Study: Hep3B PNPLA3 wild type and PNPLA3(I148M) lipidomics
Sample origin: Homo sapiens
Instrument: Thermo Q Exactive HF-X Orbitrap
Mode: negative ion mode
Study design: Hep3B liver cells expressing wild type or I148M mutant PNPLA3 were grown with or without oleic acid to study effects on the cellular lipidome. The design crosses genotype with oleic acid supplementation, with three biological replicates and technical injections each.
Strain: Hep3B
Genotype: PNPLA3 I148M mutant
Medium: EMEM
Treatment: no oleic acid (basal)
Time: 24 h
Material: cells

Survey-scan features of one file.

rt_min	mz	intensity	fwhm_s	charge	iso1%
14.18	972.5188	1.0e5	8	1	52
14.18	304.9141	8.0e4	76	-	-
14.18	966.5005	7.5e4	6	1	64
14.18	1465.8356	5.1e4	8	1	79
14.18	932.6392	5.0e4	14	-	-
14.18	1108.4939	4.1e4	5	-	-
14.18	372.9016	3.5e4	31	-	-
14.20	1397.8521	3.0e5	7	1	82
14.20	865.5806	2.4e5	5	-	-
14.20	1351.8459	1.0e5	6	1	89
14.20	264.9344	7.4e4	70	-	-
14.20	666.5100	7.4e4	62	-	-
14.20	1034.4875	4.8e4	6	1	53
14.20	852.5192	4.3e4	7	1	70
14.20	218.8776	3.9e4	30	-	-
14.21	1164.7632	2.3e5	7	1	65
14.21	811.5816	9.1e4	35	-	-
14.21	1464.8944	5.3e4	7	-	-
14.23	1024.6613	2.7e5	7	1	52
14.23	299.9190	1.5e5	46	-	-
14.24	626.5286	1.2e5	6	1	42
14.24	590.5519	1.2e5	6	1	39
14.24	653.5485	9.0e4	5	1	46
14.24	991.6576	7.8e4	6	1	50
14.24	204.9400	6.0e4	40	-	-
14.24	202.9284	5.7e4	51	-	-
14.24	742.6322	5.4e4	44	-	-
14.26	844.6072	3.0e5	12	1	49
14.26	826.6415	2.2e5	8	1	49
14.26	840.6141	1.7e5	20	1	48
14.26	1196.7881	9.7e4	7	1	62
14.26	870.6224	8.8e4	46	-	-
14.26	842.6358	6.2e4	7	-	-
14.26	894.6284	5.2e4	6	-	-
14.27	897.6324	1.5e5	13	1	70
14.27	934.6538	6.6e4	14	-	-
14.29	673.4820	1.2e5	174	-	-
14.29	769.6239	8.1e4	11	1	50
14.30	207.0883	7.4e4	48	-	-
14.30	1367.8394	6.8e4	6	1	87
14.30	676.5563	5.2e4	7	-	-
14.30	648.4693	4.6e4	37	-	-
14.30	227.0923	4.5e4	23	-	-
14.30	886.5579	3.9e4	6	-	-
14.32	871.6169	2.4e5	23	1	65
14.32	956.5611	6.9e4	7	1	54
14.32	939.6049	6.1e4	13	1	78
14.32	784.5816	3.8e4	15	-	-
14.32	472.0818	3.6e4	20	-	-
14.32	935.6591	3.5e4	16	-	-
14.33	786.5275	1.1e5	9	-	-
14.33	1104.5563	5.3e4	7	-	-
14.35	888.5740	2.2e5	8	1	54
14.35	942.5670	1.4e5	13	-	-
14.35	754.6207	7.9e4	6	1	74
14.35	906.6237	7.8e4	11	1	78
14.35	910.6444	6.0e4	27	-	-
14.36	868.6111	1.4e5	8	1	47
14.36	1261.8145	1.1e5	5	1	58
14.36	688.5893	1.0e5	6	-	-
14.36	288.9365	5.5e4	42	-	-
14.36	211.0971	5.4e4	20	-	-
14.38	861.6330	1.8e5	17	-	-
14.38	916.6091	9.4e4	7	-	-
14.38	1185.7345	4.9e4	7	-	-
14.38	873.6219	3.6e4	10	-	-
14.39	838.5586	3.1e5	11	1	61
14.39	214.4006	1.2e5	9	-	-
14.39	647.4660	1.2e5	47	-	-
14.39	1265.8094	8.5e4	10	1	71
14.39	906.5456	8.5e4	9	1	54
14.39	994.5968	7.5e4	16	-	-
14.39	1010.5556	7.1e4	7	-	-
14.39	943.5713	6.9e4	11	-	-
14.39	767.6071	6.5e4	5	-	-
14.39	771.6165	5.8e4	3	-	-
14.39	232.9309	5.7e4	43	-	-
14.39	496.4817	5.6e4	12	-	-
14.39	900.5378	5.4e4	8	-	-
14.39	528.4698	5.4e4	22	-	-
14.39	928.6177	5.2e4	11	-	-
14.39	829.5887	4.2e4	12	-	-
14.41	924.6498	2.1e5	15	1	37
14.41	743.6049	1.7e5	21	-	-
14.41	936.5508	1.0e5	11	-	-
14.41	727.6479	8.7e4	18	-	-
14.41	1559.1790	7.9e4	11	-	-
14.41	248.9526	6.5e4	10	-	-
14.41	797.6447	6.4e4	8	-	-
14.41	956.6112	5.4e4	7	-	-
14.41	988.5791	5.1e4	6	-	-
14.41	797.5656	5.0e4	10	-	-
14.42	1138.7465	1.5e5	11	1	67
14.42	991.6357	8.0e4	12	-	-
14.42	985.6171	5.2e4	11	-	-
14.44	481.3322	1.2e5	21	-	-
14.44	946.5873	1.0e5	19	-	-
14.44	280.9830	7.9e4	4	-	-
14.44	832.1788	5.6e4	5	-	-
14.45	926.6104	3.0e5	21	1	58
14.45	795.6364	2.7e5	20	1	47
14.45	738.6730	1.2e5	11	-	-
14.45	839.6533	8.7e4	13	-	-
14.45	744.1956	8.6e4	8	-	-
14.45	825.6491	7.5e4	17	-	-
14.45	1594.1974	7.1e4	13	1	119
14.45	751.5294	6.3e4	8	-	-
14.45	208.1519	6.0e4	18	-	-
14.45	297.1622	5.7e4	29	-	-
14.45	802.5166	5.1e4	12	-	-
14.47	1532.1626	3.0e5	8	1	108
14.47	1490.1156	2.3e5	7	1	91
14.47	818.5892	1.7e5	46	1	51
14.47	1506.1480	1.6e5	4	1	52
14.47	963.5688	1.2e5	17	-	-
14.47	796.5672	1.2e5	6	-	-
14.47	828.5170	1.1e5	8	-	-
14.47	1555.2147	8.2e4	8	1	145
14.47	302.8272	5.5e4	8	-	-
14.48	473.2826	1.2e5	30	-	-
14.48	1512.0998	8.0e4	6	-	-
14.48	824.5822	6.5e4	12	-	-
14.50	874.5139	3.2e5	8	1	58
14.50	858.5442	1.6e5	7	-	-
14.50	948.5179	1.3e5	11	1	69
14.50	920.6446	1.2e5	7	-	-
14.50	214.4049	1.2e5	21	-	-
14.50	942.5006	1.2e5	8	1	73
14.50	1030.5534	1.0e5	21	-	-
14.50	1601.1514	9.9e4	9	-	-
14.50	916.5686	9.6e4	18	-	-
14.50	702.5874	7.1e4	26	-	-
14.50	1643.2689	6.4e4	14	1	98
14.50	208.1571	6.2e4	14	-	-
14.50	1010.4886	5.4e4	4	-	-
14.51	773.5877	2.4e5	22	-	-
14.51	815.6044	2.1e5	29	-	-
14.51	612.5588	1.1e5	6	-	-
14.51	833.0485	8.6e4	4	-	-
14.51	829.5248	8.2e4	8	-	-
14.51	680.5467	7.7e4	8	-	-
14.51	1016.5052	5.8e4	4	-	-
14.51	227.0922	5.2e4	18	-	-
14.51	791.5643	5.0e4	12	-	-
14.52	1449.8449	1.3e5	5	1	73
14.52	1620.2149	1.1e5	17	1	130
14.52	710.6505	9.8e4	15	-	-
14.52	232.9312	7.6e4	9	-	-
14.52	868.6108	7.4e4	6	-	-
14.52	1007.8982	6.7e4	15	-	-
14.52	1335.8530	6.2e4	7	-	-
14.52	947.5899	5.9e4	22	-	-
14.52	1075.8845	5.1e4	15	-	-
14.52	1015.5806	4.4e4	9	-	-
14.54	969.5859	2.0e5	21	-	-
14.54	1095.8530	2.0e5	42	1	73
14.54	888.5743	1.8e5	8	1	51
14.54	799.6096	1.3e5	42	-	-
14.54	811.5822	1.2e5	8	-	-
14.54	694.5996	1.1e5	7	-	-
14.54	849.5980	1.1e5	17	1	39
14.54	810.5296	8.1e4	33	-	-
14.54	832.1763	7.5e4	6	2	149
14.54	723.4977	7.3e4	34	-	-
14.54	864.6138	4.1e4	8	-	-
14.54	462.3222	3.8e4	8	-	-
14.56	962.5657	1.8e5	25	-	-
14.56	1262.7593	9.7e4	8	1	71
14.56	1050.6772	6.5e4	4	-	-
14.56	928.6158	5.6e4	8	-	-
14.57	242.9944	3.7e4	14	-	-
14.58	1148.7677	1.1e5	8	1	69
14.58	285.2072	3.6e4	20	-	-
14.60	1037.5753	7.7e4	18	-	-
14.60	359.0710	5.0e4	34	-	-
14.60	912.5749	4.2e4	8	-	-
14.60	751.5314	4.1e4	7	-	-
14.62	846.6002	2.3e5	8	1	63
14.62	688.5892	1.7e5	8	1	57
14.62	970.5891	6.2e4	25	-	-
14.62	1098.5395	5.5e4	20	-	-
14.62	834.5373	4.9e4	11	-	-
14.62	900.5420	3.5e4	13	-	-
14.63	756.5781	1.4e5	7	1	48
14.63	732.5562	1.0e5	9	1	53
14.63	984.5567	4.9e4	10	-	-
14.63	1172.5443	3.8e4	13	-	-
14.63	645.1502	3.7e4	18	-	-
14.65	1036.5697	1.4e5	14	-	-
14.65	1104.5570	6.5e4	19	1	63
14.65	767.5437	5.0e4	33	-	-
14.65	1617.2518	4.1e4	14	-	-
14.65	992.6391	3.6e4	9	-	-
14.66	1452.8931	7.5e4	5	-	-
14.66	777.5489	7.1e4	65	-	-
14.66	650.5174	5.8e4	32	-	-
14.66	966.6236	5.4e4	15	-	-
14.66	1014.5762	4.4e4	14	-	-
14.66	267.0099	4.2e4	10	-	-
14.66	326.1876	4.1e4	46	-	-
14.67	764.5595	1.3e5	7	1	66
14.67	708.6153	5.1e4	7	-	-
14.67	599.5291	4.0e4	18	-	-
14.69	852.6576	1.2e5	7	-	-
14.69	770.6272	9.4e4	11	-	-
14.69	780.6372	7.3e4	6	1	69
14.69	811.5356	3.6e4	27	-	-
14.69	677.5121	3.6e4	8	-	-
14.70	894.6296	2.0e5	8	1	49
14.70	1164.7619	1.7e5	6	1	67
14.70	892.6041	1.4e5	14	1	75
14.70	778.6368	1.0e5	43	-	-
14.70	930.5465	9.5e4	7	1	58
14.70	998.5339	5.4e4	4	-	-
14.70	834.5290	5.3e4	48	1	56
14.70	924.5288	4.9e4	7	-	-
14.70	776.6032	4.9e4	4	-	-
14.70	285.9087	4.1e4	22	-	-
14.72	862.5586	2.9e5	8	1	59
14.72	214.4010	6.7e4	13	-	-
14.72	1097.8607	6.2e4	20	-	-
14.72	650.5725	6.0e4	7	-	-
14.72	845.6042	4.3e4	30	-	-
14.72	1323.3261	4.2e4	6	1	60
14.72	1076.8892	3.8e4	12	-	-
14.73	769.6214	1.6e5	15	-	-
14.73	965.6204	8.2e4	16	-	-
14.73	718.5618	6.2e4	5	-	-
14.73	959.6031	4.4e4	16	1	62
14.73	651.5768	4.2e4	4	-	-
14.73	595.3251	3.8e4	6	-	-
14.73	1033.6074	3.4e4	15	-	-
14.75	1423.8281	1.2e5	8	1	78
14.75	1397.8521	8.0e4	6	1	65
14.75	407.1687	7.9e4	13	-	-
14.75	737.5789	7.4e4	14	-	-
14.75	668.5849	5.5e4	6	-	-
14.75	1310.8397	4.5e4	14	-	-
14.75	669.5871	4.1e4	4	-	-
14.75	1027.5886	3.6e4	6	-	-
14.76	872.5656	5.8e4	47	-	-
14.76	943.6265	4.4e4	6	1	70
14.78	884.6376	1.8e5	29	-	-
14.78	1249.8155	1.4e5	8	1	89
14.78	1168.7578	1.3e5	7	1	70
14.78	829.6099	1.1e5	9	-	-
14.79	1032.7207	2.8e5	10	1	62
14.79	883.6269	1.2e5	17	-	-
14.79	1100.7077	3.7e4	9	-	-
14.81	612.5571	9.5e4	6	1	42
14.81	986.7162	4.5e4	9	1	70
14.82	692.5452	2.1e5	9	1	45
14.82	624.5578	2.0e5	9	1	49
14.82	680.5462	7.1e4	8	1	57
14.82	1309.8350	6.0e4	14	-	-
14.84	876.6247	1.2e5	9	1	48
14.84	300.0965	1.2e5	30	-	-
14.84	1305.8417	4.4e4	5	1	86
14.85	882.6237	2.2e5	21	-	-
14.85	1135.7201	5.1e4	14	-	-
14.87	275.0764	4.4e4	28	-	-
14.87	682.5994	3.7e4	8	-	-
14.90	871.5764	5.9e4	6	-	-
14.90	750.5860	4.1e4	6	1	45
14.92	1002.7109	6.8e4	6	1	59
14.93	676.5889	2.4e5	6	1	41
14.93	1219.8042	6.3e4	8	1	66
14.95	744.5817	1.5e5	4	-	-
14.95	820.6100	1.2e5	17	1	65
14.95	1132.7709	1.2e5	5	1	57
14.95	1314.7506	8.3e4	7	1	69
14.95	829.6000	5.4e4	13	-	-
14.95	221.8785	5.3e4	22	-	-
14.95	224.8800	5.0e4	22	-	-
14.96	866.5911	3.2e5	11	1	55
14.96	1246.7651	2.6e5	7	1	83
14.96	222.8779	1.1e5	25	-	-
14.96	220.8771	8.2e4	24	-	-
14.96	875.6866	5.6e4	16	1	72
14.96	218.8776	5.3e4	28	-	-
14.98	1038.6779	6.8e4	7	1	51
14.98	530.3101	3.6e4	26	-	-
14.99	219.8783	8.0e4	26	-	-
14.99	806.6464	6.8e4	18	1	34
14.99	1006.7048	4.3e4	13	-	-
15.01	216.8793	8.2e4	23	-	-
15.01	657.4751	6.7e4	26	-	-
15.01	893.6100	6.4e4	12	-	-
15.01	839.5626	6.2e4	13	-	-
15.02	774.5871	5.6e4	7	-	-
15.02	314.1122	4.6e4	31	-	-
15.02	706.5996	3.4e4	7	-	-
15.04	840.6579	3.0e5	7	1	48
15.04	872.6838	1.7e5	6	1	51
15.04	805.6433	1.5e5	19	-	-
15.04	1161.7352	1.0e5	12	1	75
15.04	783.6381	7.6e4	17	-	-
15.04	906.5458	5.1e4	16	1	64
15.05	1482.9042	2.7e5	6	1	89
15.05	866.6305	5.5e4	20	1	67
15.05	839.6181	4.3e4	18	-	-
15.05	782.5712	4.1e4	10	1	74
15.08	911.6485	1.7e5	17	1	52
15.08	1449.8428	7.9e4	7	1	83
15.08	870.5641	5.9e4	9	1	60
15.08	725.5014	5.3e4	7	-	-
15.08	718.5623	3.9e4	5	-	-
15.10	979.6347	6.0e4	13	-	-
15.10	784.6433	3.8e4	14	-	-
15.12	784.5868	1.3e5	13	-	-
15.12	650.5731	1.2e5	6	1	53
15.12	474.2862	4.2e4	13	-	-
15.13	1194.7742	2.7e5	7	1	68
15.13	221.1545	8.9e4	11	-	-
15.13	1347.8134	7.2e4	7	1	90
15.13	274.9769	6.9e4	16	-	-
15.13	794.6155	6.3e4	5	-	-
15.13	1262.7601	4.6e4	5	1	60
15.13	269.2124	4.5e4	14	-	-
15.13	832.6492	4.4e4	5	-	-
15.13	243.1601	4.3e4	13	-	-
15.13	315.2541	4.0e4	28	-	-
15.13	680.6207	4.0e4	7	1	61
15.13	248.8853	3.9e4	18	-	-
15.15	446.9059	1.1e5	10	-	-
15.15	214.4019	5.5e4	7	-	-
15.15	513.4515	5.3e4	11	1	41
15.15	1193.7888	4.6e4	6	-	-
15.15	873.6734	4.0e4	6	-	-
15.15	536.8844	3.9e4	8	-	-
15.15	440.8889	3.6e4	10	-	-
15.15	624.8686	3.5e4	13	-	-
15.15	1148.7737	3.5e4	5	-	-
15.15	468.8970	3.5e4	9	-	-
15.16	527.4670	1.9e5	11	1	37
15.16	481.3325	1.9e5	9	1	39
15.16	520.9102	1.6e5	12	-	-
15.16	657.5123	1.5e5	7	1	44
15.16	473.2826	1.3e5	11	-	-
15.16	236.1053	1.1e5	9	-	-
15.16	496.4823	1.1e5	7	-	-
15.16	294.9510	8.9e4	40	-	-
15.16	514.8932	8.1e4	15	-	-
15.16	511.4733	7.6e4	10	1	35
15.16	785.5909	7.0e4	13	1	40
15.16	283.2645	5.7e4	5	-	-
15.16	297.2435	5.0e4	9	-	-
15.16	538.5291	4.9e4	7	-	-
15.16	297.1624	4.8e4	5	-	-
15.16	271.2282	4.7e4	18	-	-
15.16	629.4918	4.5e4	6	-	-
15.16	311.2230	4.5e4	8	-	-
15.16	409.3113	4.1e4	9	-	-
15.16	400.9092	4.0e4	11	-	-
15.16	1356.7247	4.0e4	5	-	-
15.16	521.4939	3.9e4	8	-	-
15.16	567.5361	3.7e4	11	-	-
15.16	527.3378	3.6e4	11	-	-
15.16	220.1467	3.6e4	13	-	-
15.16	471.4041	3.4e4	10	-	-
15.18	453.4315	2.9e5	12	1	32
15.18	665.5368	2.5e5	5	1	44
15.18	316.9479	2.4e5	10	-	-
15.18	232.9864	2.2e5	39	-	-
15.18	378.9185	1.7e5	11	-	-
15.18	1106.7565	1.6e5	6	1	58
15.18	499.4357	1.6e5	13	1	37
15.18	523.5098	1.5e5	9	-	-
15.18	425.4002	1.4e5	9	1	29
15.18	264.9344	1.3e5	30	-	-
15.18	395.3895	1.2e5	5	1	28
15.18	555.4989	1.1e5	10	1	44
15.18	743.5950	9.8e4	9	-	-
15.18	1288.7361	9.6e4	6	1	66
15.18	397.3686	9.2e4	10	-	-
15.18	368.9617	9.2e4	14	-	-
15.18	583.5303	8.7e4	8	1	32
15.18	551.5409	7.9e4	10	1	37
15.18	277.1447	7.9e4	8	-	-
15.18	411.3844	7.7e4	10	1	31
15.18	539.5048	7.0e4	10	-	-
15.18	656.5137	7.0e4	7	-	-
15.18	440.4192	6.9e4	7	-	-
15.18	1142.7333	6.5e4	6	1	94
15.18	362.9414	6.5e4	11	-	-
15.18	313.2386	6.3e4	10	-	-
15.18	485.4198	6.1e4	7	-	-
15.18	582.8809	5.7e4	10	-	-
15.18	541.4830	5.6e4	8	-	-
15.18	299.2593	5.6e4	10	-	-
15.18	239.0923	5.4e4	15	-	-
15.18	748.6186	5.1e4	24	-	-
15.18	255.2329	4.9e4	6	-	-
15.18	204.9702	4.8e4	11	-	-
15.18	682.5304	4.6e4	7	-	-
15.18	229.9056	4.5e4	17	-	-
15.18	285.2072	4.2e4	9	-	-
15.18	579.5725	4.0e4	12	1	54
15.18	250.1086	3.9e4	9	-	-
15.18	283.1917	3.9e4	9	-	-
